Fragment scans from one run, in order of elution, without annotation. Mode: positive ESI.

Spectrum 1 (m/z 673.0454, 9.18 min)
207.073 17%
223.154 43%
224.155 13%
239.240 19%
313.274 25%
314.281 9%
331.284 17%
332.290 8%
342.268 66%
342.769 30%
343.273 23%
371.266 33%
372.268 11%
373.256 20%
389.273 10%
391.268 9%
427.285 11%
445.304 9%
507.407 100%
507.914 72%
508.409 43%
508.914 11%

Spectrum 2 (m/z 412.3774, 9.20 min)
112.991 8%
130.083 2%
131.001 9%
162.114 47%
163.120 6%
177.009 2%
265.191 3%
295.197 88%
296.202 11%
313.207 100%
314.209 15%
315.208 3%
331.217 94%
332.220 10%
333.220 2%
339.215 2%
349.221 5%
369.230 12%
369.741 2%
370.228 2%
387.236 5%
412.380 26%

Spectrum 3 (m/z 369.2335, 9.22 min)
112.027 10%
131.002 12%
223.051 5%
231.144 6%
232.154 3%
295.199 7%
296.204 3%
299.189 5%
301.365 3%
313.203 4%
314.212 6%
317.205 4%
330.057 3%
331.217 3%
336.761 3%
341.892 4%
346.093 4%
350.259 100%
350.760 31%
351.265 6%
351.762 3%
352.265 5%

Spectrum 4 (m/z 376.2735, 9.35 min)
130.999 21%
195.921 35%
290.909 26%
337.213 18%
339.210 34%
357.257 23%
360.373 29%
361.816 33%
376.271 100%

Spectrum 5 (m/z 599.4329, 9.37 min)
303.214 3%
319.193 70%
319.306 2%
320.197 11%
321.197 4%
323.188 2%
337.204 100%
338.211 17%
339.200 7%
355.216 16%
356.217 6%
357.258 4%
420.505 3%
420.986 3%
440.817 3%
497.809 3%
499.963 3%
581.196 4%
599.435 17%

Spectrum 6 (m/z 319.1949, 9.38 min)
109.101 28%
110.975 15%
125.138 18%
135.119 18%
140.010 12%
161.127 20%
178.115 33%
187.053 18%
193.156 20%
200.125 18%
239.106 14%
245.223 26%
289.903 20%
290.107 22%
306.133 18%
319.195 100%

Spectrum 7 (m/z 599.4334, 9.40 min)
124.137 2%
300.887 2%
319.195 43%
320.201 16%
321.206 4%
330.378 2%
337.153 4%
337.206 100%
337.282 3%
338.207 23%
339.205 6%
341.191 3%
355.213 11%
356.218 4%
357.248 2%
359.845 2%
458.268 2%
599.429 7%

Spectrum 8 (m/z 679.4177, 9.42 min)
184.073 2%
195.961 1%
219.173 4%
220.182 2%
301.178 2%
321.215 2%
323.182 3%
325.206 1%
335.163 1%
337.206 4%
338.211 3%
339.212 1%
340.217 2%
348.695 2%
372.275 1%
379.248 3%
401.233 3%
512.528 2%
676.515 2%
677.402 4%
677.497 3%
679.418 100%

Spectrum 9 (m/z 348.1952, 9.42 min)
127.008 5%
203.146 18%
205.153 6%
219.175 79%
219.916 5%
220.177 14%
245.109 6%
272.906 5%
291.155 5%
303.045 6%
305.188 5%
308.190 5%
314.046 10%
317.144 22%
320.912 7%
321.225 8%
322.203 5%
335.161 23%
336.155 7%
337.164 7%
337.195 7%
348.197 100%

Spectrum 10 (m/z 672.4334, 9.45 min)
267.125 8%
337.207 11%
339.222 5%
348.203 6%
357.232 4%
390.278 5%
426.822 6%
509.299 5%
526.325 6%
535.545 6%
669.425 4%
672.437 100%

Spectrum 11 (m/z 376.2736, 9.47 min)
95.084 8%
112.028 27%
131.001 38%
132.007 6%
135.125 6%
149.015 23%
165.167 6%
167.024 8%
205.048 6%
207.133 8%
223.047 21%
244.156 12%
308.907 5%
321.210 58%
322.212 13%
337.206 10%
339.222 100%
339.296 9%
340.225 31%
341.239 10%
357.230 33%
376.272 87%

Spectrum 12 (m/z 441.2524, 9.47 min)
207.128 7%
229.937 7%
321.210 67%
322.214 22%
339.221 100%
340.223 38%
341.234 8%
348.702 7%
357.230 32%
358.236 6%
372.244 6%
395.245 47%
395.739 8%
395.835 7%
396.251 15%
399.841 7%
413.256 8%
414.254 10%
414.281 9%
419.307 7%
439.291 8%
441.251 65%

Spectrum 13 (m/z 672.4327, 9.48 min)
319.195 26%
321.202 14%
337.206 23%
338.215 12%
339.217 26%
340.213 5%
352.271 6%
355.210 12%
357.225 5%
364.270 6%
379.132 5%
387.797 7%
395.250 6%
487.301 7%
493.310 6%
527.001 5%
533.485 6%
588.328 8%
672.435 100%

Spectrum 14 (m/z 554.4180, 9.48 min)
98.970 11%
207.135 12%
244.154 33%
265.249 26%
291.884 12%
321.212 17%
331.213 12%
339.216 24%
340.235 16%
352.235 11%
376.276 100%
376.776 61%
377.273 20%
385.269 10%
395.256 13%
405.178 15%
411.775 10%
412.781 15%
419.189 18%
467.694 11%
533.199 11%
554.421 38%

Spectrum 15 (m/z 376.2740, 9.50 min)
112.030 3%
131.002 5%
149.016 4%
207.127 4%
223.048 4%
232.122 4%
291.895 3%
298.141 4%
321.204 8%
321.212 7%
322.212 3%
324.057 4%
330.392 3%
339.221 25%
339.288 5%
340.227 5%
343.207 6%
354.890 3%
354.920 3%
357.237 8%
358.229 6%
376.272 100%

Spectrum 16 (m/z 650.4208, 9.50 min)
119.080 7%
122.098 7%
228.053 8%
247.239 6%
286.242 5%
313.209 9%
319.185 9%
321.203 6%
370.267 6%
374.180 7%
379.278 4%
386.779 7%
410.210 7%
458.216 7%
553.256 10%
577.462 7%
608.368 7%
647.428 8%
647.563 6%
647.905 5%
648.416 9%
650.420 100%

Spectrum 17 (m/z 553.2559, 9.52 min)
112.029 2%
131.005 2%
173.101 1%
223.050 1%
285.106 1%
303.180 1%
303.207 1%
315.120 1%
321.215 6%
322.214 1%
325.093 1%
331.222 2%
337.209 1%
339.218 5%
345.230 1%
357.235 2%
376.273 4%
405.168 2%
419.183 20%
420.185 2%
549.467 1%
553.257 100%

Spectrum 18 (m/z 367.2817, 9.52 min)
131.003 6%
184.079 11%
198.121 8%
207.129 7%
238.152 12%
244.150 18%
264.272 7%
300.902 7%
310.221 10%
313.083 7%
319.193 12%
320.192 9%
322.870 9%
327.210 12%
331.255 8%
337.205 12%
338.197 7%
355.092 7%
364.278 7%
364.782 6%
365.286 7%
367.282 100%

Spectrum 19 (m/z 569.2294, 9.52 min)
253.141 7%
264.264 10%
320.195 7%
321.223 5%
337.197 6%
376.789 8%
390.768 10%
391.260 6%
394.845 7%
395.740 7%
433.195 7%
462.330 5%
465.993 8%
469.177 7%
525.198 8%
546.295 8%
549.541 7%
569.232 100%

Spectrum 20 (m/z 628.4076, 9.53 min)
312.661 6%
323.707 8%
379.274 6%
400.052 7%
401.055 7%
433.515 7%
513.223 6%
602.774 5%
628.408 100%

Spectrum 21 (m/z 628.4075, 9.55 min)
160.062 3%
313.325 2%
314.894 4%
326.105 2%
382.030 2%
389.212 2%
390.244 2%
395.819 2%
401.880 2%
406.746 2%
472.463 2%
504.290 2%
534.563 2%
553.260 5%
557.767 2%
576.378 3%
576.488 2%
611.659 3%
613.232 3%
625.404 2%
626.905 3%
628.410 100%

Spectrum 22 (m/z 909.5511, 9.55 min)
353.752 4%
419.196 3%
511.227 4%
553.259 100%
553.475 5%
554.261 57%
555.260 15%
556.246 3%
783.684 4%

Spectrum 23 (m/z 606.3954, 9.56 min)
367.387 5%
419.889 6%
425.811 5%
426.809 5%
532.216 5%
561.159 5%
568.805 4%
603.373 5%
606.395 100%

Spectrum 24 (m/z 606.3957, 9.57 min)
283.254 2%
334.337 2%
339.231 3%
350.878 2%
377.052 2%
415.820 2%
427.335 2%
452.293 2%
462.329 3%
532.379 2%
536.736 2%
548.050 2%
553.362 2%
577.513 1%
603.392 3%
603.897 2%
604.392 2%
606.396 100%

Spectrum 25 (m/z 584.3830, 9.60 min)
152.989 4%
255.018 3%
273.029 3%
327.216 3%
337.210 4%
343.190 3%
350.882 4%
352.874 4%
419.249 4%
475.221 3%
493.291 3%
519.698 4%
520.777 4%
521.436 4%
522.772 3%
528.359 3%
531.359 4%
546.794 4%
581.362 5%
581.886 4%
582.367 4%
584.382 100%

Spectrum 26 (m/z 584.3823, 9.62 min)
337.205 5%
408.465 5%
458.826 6%
481.223 3%
513.284 5%
568.255 5%
584.381 100%

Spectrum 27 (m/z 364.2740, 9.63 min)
112.027 5%
131.008 10%
149.014 6%
162.961 5%
170.968 5%
223.050 11%
238.150 8%
288.118 4%
300.891 4%
307.091 6%
309.216 10%
310.211 4%
326.985 5%
327.221 15%
328.208 11%
337.203 5%
338.205 4%
344.248 5%
345.239 18%
346.232 3%
356.140 5%
364.276 100%

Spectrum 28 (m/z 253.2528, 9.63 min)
95.087 9%
98.976 6%
109.105 7%
112.990 15%
131.002 65%
132.004 8%
137.135 5%
149.015 22%
167.023 11%
174.047 7%
192.129 18%
192.236 5%
201.133 55%
202.137 12%
210.139 100%
210.251 6%
219.145 75%
220.152 6%
221.931 6%
223.930 6%
226.967 7%
253.253 19%

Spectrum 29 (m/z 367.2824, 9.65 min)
110.978 2%
112.032 5%
147.121 2%
149.023 2%
149.808 3%
238.152 2%
309.214 4%
327.221 3%
328.290 3%
337.212 3%
339.221 2%
345.229 2%
346.236 4%
347.149 2%
350.278 2%
356.138 4%
364.281 6%
364.776 12%
365.147 4%
365.277 6%
365.779 3%
367.283 100%

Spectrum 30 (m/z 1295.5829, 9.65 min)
659.287 100%
659.785 3%
660.289 42%
661.293 12%
677.296 3%
977.428 5%
977.933 5%
978.438 4%
978.928 2%
1295.574 15%

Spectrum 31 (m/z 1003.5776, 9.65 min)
367.282 13%
368.286 4%
659.287 100%
659.794 4%
660.291 41%
661.293 10%
665.286 4%
665.777 2%
666.281 3%
677.295 5%
828.421 6%
828.921 6%
829.434 4%
830.431 2%
1003.576 6%

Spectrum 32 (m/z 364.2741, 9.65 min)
112.028 5%
112.995 3%
131.001 10%
149.017 6%
191.018 4%
223.017 4%
223.046 9%
238.153 3%
279.117 3%
288.106 4%
307.079 3%
309.213 13%
310.210 3%
322.229 3%
327.222 21%
328.211 3%
341.235 4%
345.235 16%
346.235 5%
356.147 3%
356.657 4%
364.275 100%

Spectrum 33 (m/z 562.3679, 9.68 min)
184.071 6%
220.926 4%
264.263 8%
319.189 8%
320.840 6%
337.217 7%
383.034 5%
390.766 4%
391.276 5%
451.226 5%
462.351 4%
467.763 5%
469.235 7%
478.334 5%
513.212 5%
519.232 4%
548.511 6%
549.494 6%
559.355 4%
560.353 5%
560.399 7%
562.365 100%

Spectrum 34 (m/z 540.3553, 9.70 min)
147.115 5%
238.158 3%
239.928 3%
325.853 3%
327.221 5%
338.879 4%
339.227 4%
369.766 3%
387.014 3%
390.770 4%
406.782 3%
411.779 3%
431.183 3%
444.754 4%
457.510 3%
506.317 4%
507.492 4%
537.339 6%
537.846 8%
538.359 5%
538.550 3%
540.355 100%

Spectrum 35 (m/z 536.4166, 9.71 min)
260.150 64%
311.677 65%
311.877 63%
377.894 63%
389.855 77%
474.817 79%
475.210 44%
491.242 100%
511.035 54%

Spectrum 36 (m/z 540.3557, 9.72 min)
247.941 3%
290.903 3%
303.231 3%
335.935 3%
355.193 3%
370.791 3%
386.697 3%
390.759 4%
419.845 3%
442.509 3%
467.574 3%
467.823 3%
485.340 4%
498.484 3%
509.998 3%
514.122 3%
517.863 3%
518.732 4%
529.884 4%
537.355 6%
537.852 3%
540.356 100%

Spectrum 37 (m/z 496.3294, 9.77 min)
91.865 7%
156.035 7%
169.191 6%
299.899 6%
333.247 6%
334.854 5%
337.205 6%
368.268 6%
368.881 6%
379.465 8%
398.856 7%
399.372 7%
416.810 9%
434.841 9%
448.838 5%
448.870 11%
452.832 6%
477.134 7%
493.329 5%
493.826 9%
494.562 70%
496.330 100%

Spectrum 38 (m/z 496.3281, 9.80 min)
188.110 8%
196.117 5%
208.973 4%
232.929 5%
300.918 4%
327.874 5%
334.865 5%
337.201 4%
339.889 4%
340.834 5%
385.701 5%
402.847 4%
417.343 5%
447.670 5%
451.516 4%
458.149 5%
493.309 5%
494.335 5%
494.567 35%
494.668 8%
494.826 5%
496.328 100%

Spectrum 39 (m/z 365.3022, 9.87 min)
134.950 6%
149.018 6%
224.103 6%
250.865 6%
265.271 6%
266.273 6%
276.219 10%
276.273 6%
294.227 7%
295.193 4%
296.759 6%
297.241 5%
301.214 6%
313.213 6%
317.245 7%
320.786 6%
323.034 6%
331.236 6%
335.042 6%
336.266 6%
342.071 6%
365.302 100%

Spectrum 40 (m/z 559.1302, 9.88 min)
284.887 8%
301.213 76%
302.211 14%
331.206 5%
407.797 8%
426.858 9%
427.820 9%
428.262 8%
432.861 9%
502.456 9%
513.129 7%
514.799 12%
559.131 100%

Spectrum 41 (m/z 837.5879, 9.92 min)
123.121 4%
135.115 4%
146.984 3%
184.073 9%
301.203 3%
343.185 3%
564.873 4%
575.500 5%
651.518 5%
652.599 6%
707.466 5%
791.547 4%
834.544 3%
834.610 3%
835.696 3%
837.585 100%

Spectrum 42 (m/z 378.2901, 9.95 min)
95.088 1%
103.022 3%
112.029 19%
121.032 1%
131.001 6%
149.014 3%
167.022 1%
175.028 1%
223.051 11%
224.050 2%
227.042 1%
245.159 10%
313.204 1%
323.227 6%
324.237 2%
341.237 12%
341.297 1%
342.244 3%
359.247 7%
363.233 1%
376.674 1%
378.291 100%

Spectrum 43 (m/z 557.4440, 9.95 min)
112.028 30%
121.034 4%
131.000 3%
149.011 3%
208.142 2%
217.144 4%
223.050 17%
224.052 3%
245.160 34%
246.162 5%
323.225 7%
341.235 9%
359.246 6%
378.290 100%
378.792 37%
379.290 13%
379.794 3%
380.284 3%
397.259 3%
415.273 5%
557.444 26%

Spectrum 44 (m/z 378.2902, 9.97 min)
103.020 1%
109.103 1%
112.028 20%
112.990 1%
114.021 1%
121.035 2%
131.001 10%
149.012 4%
223.048 14%
224.052 1%
245.159 10%
246.159 1%
247.155 1%
267.270 1%
323.227 7%
324.232 1%
341.237 9%
342.238 2%
359.246 9%
360.256 1%
361.266 1%
378.291 100%

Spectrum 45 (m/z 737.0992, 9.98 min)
245.160 11%
378.290 28%
378.792 14%
379.292 4%
381.299 100%
382.301 19%
383.304 2%
557.444 19%
557.944 16%
558.445 6%
558.947 2%

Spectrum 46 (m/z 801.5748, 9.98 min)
177.005 6%
184.071 11%
323.225 45%
324.232 14%
341.234 100%
342.240 20%
343.243 10%
359.247 58%
360.248 11%
377.266 10%
397.261 20%
398.259 7%
415.272 18%
416.273 7%
443.267 93%
444.268 22%
461.276 9%
576.431 8%
755.575 23%
756.574 16%
757.562 6%
801.574 34%

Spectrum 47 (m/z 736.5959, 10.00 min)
112.029 2%
184.074 2%
245.161 16%
378.291 33%
378.793 19%
379.294 6%
381.300 100%
382.302 25%
383.304 2%
557.444 11%
557.946 8%
558.446 4%

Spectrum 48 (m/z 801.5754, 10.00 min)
184.072 13%
323.227 69%
324.227 15%
341.238 93%
342.240 18%
359.247 60%
360.251 15%
367.258 9%
377.257 10%
397.263 18%
399.265 9%
415.273 15%
416.277 10%
433.295 8%
443.269 100%
444.273 20%
445.279 9%
461.275 14%
576.416 8%
755.570 31%
756.577 19%
801.576 38%

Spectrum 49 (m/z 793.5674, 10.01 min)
142.092 8%
184.074 100%
185.077 16%
262.044 6%
323.220 10%
391.294 8%
433.248 5%
434.323 8%
435.282 5%
437.193 14%
483.244 8%
536.527 5%
604.531 5%
605.538 6%
787.006 9%
790.564 8%
790.652 10%
791.562 8%
793.560 76%

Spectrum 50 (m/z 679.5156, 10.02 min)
112.029 11%
184.079 10%
245.126 11%
321.212 73%
322.218 12%
323.226 77%
324.225 19%
327.220 19%
339.220 77%
340.224 17%
341.239 100%
342.237 38%
343.247 12%
357.231 42%
359.249 96%
360.247 31%
363.232 9%
377.256 11%
378.293 10%
397.260 8%
538.476 8%
679.517 64%

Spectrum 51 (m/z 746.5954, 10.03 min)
124.998 4%
184.074 100%
185.079 8%
186.074 5%
337.196 3%
338.212 3%
381.308 3%
391.285 3%
564.445 6%
564.920 4%
565.920 4%
568.441 4%
569.917 7%
570.419 6%
570.920 3%
603.530 4%
605.545 5%
611.528 3%
742.570 19%
743.572 19%
744.576 16%
746.601 12%

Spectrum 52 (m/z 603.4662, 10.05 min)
97.885 8%
321.210 41%
322.217 9%
339.222 100%
340.220 19%
341.216 6%
357.231 32%
358.238 16%
396.228 8%
416.294 7%
601.478 6%
603.474 17%

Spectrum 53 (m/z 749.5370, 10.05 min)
184.074 100%
185.078 18%
186.075 6%
307.308 11%
339.223 9%
361.276 30%
362.283 18%
391.318 19%
392.298 9%
395.281 11%
443.526 10%
484.263 9%
569.920 10%
601.149 8%
606.551 7%
607.555 7%
611.540 6%
745.592 8%
746.610 37%
747.563 8%
747.612 33%
749.540 86%

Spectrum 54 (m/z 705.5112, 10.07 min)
95.084 7%
125.003 6%
184.073 80%
287.181 7%
321.842 7%
344.105 7%
378.292 11%
378.788 7%
381.302 6%
552.513 9%
563.422 7%
563.499 7%
564.417 8%
565.508 8%
568.413 8%
568.925 7%
621.466 7%
661.213 10%
702.455 8%
703.470 11%
703.568 9%
705.514 100%

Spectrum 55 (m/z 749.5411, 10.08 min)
184.073 100%
186.081 13%
337.206 21%
361.275 25%
362.280 14%
390.757 22%
391.311 17%
392.296 30%
393.300 17%
462.337 22%
463.334 16%
567.436 12%
569.918 31%
570.409 16%
570.923 14%
571.925 21%
605.551 15%
606.557 16%
611.542 25%
746.594 39%
747.599 35%
749.537 53%

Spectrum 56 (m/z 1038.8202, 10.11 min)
321.215 20%
323.226 11%
339.221 23%
340.229 8%
341.234 17%
342.239 9%
357.232 12%
359.248 19%
360.251 21%
381.302 13%
397.270 16%
415.264 9%
416.276 10%
663.534 11%
677.859 9%
679.519 100%
680.521 40%
681.525 31%
682.544 15%
685.441 13%
755.569 18%
1038.819 18%

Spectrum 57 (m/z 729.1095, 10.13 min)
184.074 36%
207.071 11%
237.169 57%
238.171 12%
341.306 20%
370.302 63%
370.801 48%
371.304 30%
371.793 11%
399.297 21%
400.294 12%
417.334 11%
473.323 14%
474.335 11%
549.457 100%
549.956 86%
550.455 42%
550.956 35%
551.457 19%
551.899 16%
551.977 11%
577.519 11%

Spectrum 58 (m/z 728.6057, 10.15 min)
184.076 34%
237.168 43%
238.171 23%
277.226 8%
341.304 11%
342.307 11%
370.303 86%
370.799 55%
371.305 22%
372.302 8%
399.297 39%
400.292 21%
401.295 10%
417.299 8%
455.319 11%
457.325 10%
473.329 20%
474.336 12%
549.456 95%
549.955 100%
550.458 31%
550.961 21%

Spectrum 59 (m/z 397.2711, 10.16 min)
112.030 10%
112.993 4%
130.999 11%
149.015 2%
223.050 8%
245.157 3%
323.229 11%
324.224 4%
341.236 21%
341.793 2%
359.247 13%
378.290 100%
378.792 62%
379.291 16%
379.351 2%
379.799 3%
380.300 5%
387.292 3%

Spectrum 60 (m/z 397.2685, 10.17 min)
95.088 2%
97.023 2%
112.030 4%
131.002 10%
149.013 5%
223.051 7%
245.157 3%
323.230 7%
324.227 4%
341.239 13%
352.870 2%
359.247 11%
377.255 2%
378.291 100%
378.792 65%
379.289 18%
380.284 11%
387.805 4%

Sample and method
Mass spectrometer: maXis
Preparation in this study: Tooth scrapings extracted with 2:1:1 methanol-acetonitrile-water, sonicated, dried, redissolved in 80% methanol; UPLC Kinetex C18, maXis Q-TOF, positive ESI, m/z 50-2000, data-dependent MS/MS.
Clinical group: chronic periodontitis
Method: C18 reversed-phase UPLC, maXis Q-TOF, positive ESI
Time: baseline (visit 1)
Study: Periodontitis
Tags: periodontitis
